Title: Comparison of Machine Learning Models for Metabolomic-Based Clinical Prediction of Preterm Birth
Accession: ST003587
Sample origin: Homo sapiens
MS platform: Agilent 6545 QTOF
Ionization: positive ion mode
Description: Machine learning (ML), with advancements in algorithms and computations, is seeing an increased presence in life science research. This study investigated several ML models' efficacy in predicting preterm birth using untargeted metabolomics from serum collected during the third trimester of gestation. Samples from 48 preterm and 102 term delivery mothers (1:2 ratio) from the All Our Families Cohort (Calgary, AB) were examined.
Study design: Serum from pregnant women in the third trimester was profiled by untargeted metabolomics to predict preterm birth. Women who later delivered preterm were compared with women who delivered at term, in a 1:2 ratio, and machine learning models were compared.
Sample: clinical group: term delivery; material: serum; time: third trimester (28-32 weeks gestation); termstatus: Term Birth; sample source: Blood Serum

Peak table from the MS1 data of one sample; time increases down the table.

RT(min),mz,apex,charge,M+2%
2.09,170.154,7.8e2,-,-
2.09,88.932,7.9e2,-,-
2.12,189.043,1.6e3,-,-
2.12,127.073,1.5e3,-,-
2.13,61.007,1.3e3,-,-
2.13,156.027,9.5e2,-,-
2.14,122.097,1.7e3,-,-
2.15,187.094,3.6e3,1,-
2.15,166.047,7.6e2,-,-
2.15,215.089,1.5e3,-,-
2.15,242.099,7.8e2,-,-
2.15,156.063,7.4e2,-,-
2.16,289.125,6.5e2,-,-
2.17,191.079,3.1e3,-,-
2.17,101.060,1.3e3,-,-
2.18,162.091,9.3e2,-,-
2.19,227.052,9.1e2,-,-
2.19,132.053,7.0e2,-,-
2.21,98.518,9.2e2,-,-
2.21,124.028,2.5e3,-,-
2.21,186.074,7.3e2,-,-
2.22,139.036,2.7e3,-,-
2.22,155.001,2.5e3,-,-
2.22,240.084,9.2e2,-,-
2.23,157.047,2.8e3,-,-
2.23,99.044,2.0e3,-,-
2.23,247.048,1.7e3,-,-
2.24,267.133,1.5e3,-,-
2.24,320.095,1.1e3,-,-
2.24,193.045,6.5e2,-,-
2.25,156.008,5.8e2,-,-
2.26,228.066,7.2e2,-,-
2.26,204.123,1.2e3,-,-
2.26,113.060,7.1e2,-,-
2.29,216.196,6.6e2,-,-
2.30,247.128,9.8e2,-,-
2.31,203.089,6.3e2,-,-
2.33,237.110,1.5e3,-,-
2.34,182.985,1.2e3,-,-
2.35,149.020,6.6e2,-,-
2.36,156.063,1.3e3,-,-
2.37,164.032,1.2e3,-,-
2.37,155.068,6.6e2,-,-
2.39,246.103,3.0e3,-,-
2.40,229.104,8.9e2,-,-
2.41,164.920,6.4e2,-,-
2.41,130.086,3.9e3,1,-
2.42,157.096,3.5e3,1,-
2.42,111.092,2.2e3,-,-
2.44,136.075,1.2e3,-,-
2.44,202.144,1.7e3,-,-
2.44,141.052,6.3e2,-,-
2.45,163.034,2.7e3,-,-
2.45,152.069,1.5e3,-,-
2.45,227.186,1.2e3,-,-
2.45,305.084,7.3e2,-,-
2.45,104.008,7.3e2,-,-
2.46,234.133,4.4e3,-,-
2.46,209.092,3.2e3,-,-
2.46,275.109,9.0e2,-,-
2.46,211.107,6.5e2,-,-
2.47,169.047,2.7e3,-,-
2.47,215.052,1.9e3,-,-
2.47,168.063,1.3e3,-,-
2.49,247.105,7.0e2,-,-
2.50,226.104,9.5e2,-,-
2.51,306.150,1.3e3,-,-
2.51,167.067,7.5e2,-,-
2.52,243.083,1.9e3,-,-
2.52,280.091,5.6e2,-,-
2.52,185.078,3.9e3,1,-
2.53,283.164,9.0e2,-,-
2.53,225.123,2.1e3,-,-
2.53,471.230,1.4e3,-,-
2.53,93.070,1.3e3,-,-
2.53,172.096,1.1e3,-,-
2.53,250.038,8.1e2,-,-
2.53,296.079,7.9e2,-,-
2.54,188.068,4.4e3,1,-
2.54,210.050,2.6e3,-,-
2.54,91.054,2.4e3,-,-
2.54,102.046,1.1e3,-,-
2.54,119.072,8.3e2,-,-
2.55,282.119,1.6e3,-,-
2.55,149.059,4.5e3,1,-
2.55,77.039,2.1e3,-,-
2.55,118.065,7.7e2,-,-
2.56,105.070,1.2e3,-,-
2.56,279.131,5.9e2,-,-
2.57,328.138,1.2e3,-,-
2.57,273.094,8.0e2,-,-
2.58,189.043,4.0e3,-,-
2.58,175.107,1.6e3,-,-
2.58,265.154,8.2e2,-,-
2.58,87.081,1.7e3,-,-
2.59,205.015,5.9e2,-,-
2.60,92.536,2.0e3,-,-
2.60,124.064,7.8e2,-,-
2.60,113.060,6.6e2,-,-
2.61,118.047,2.2e3,-,-
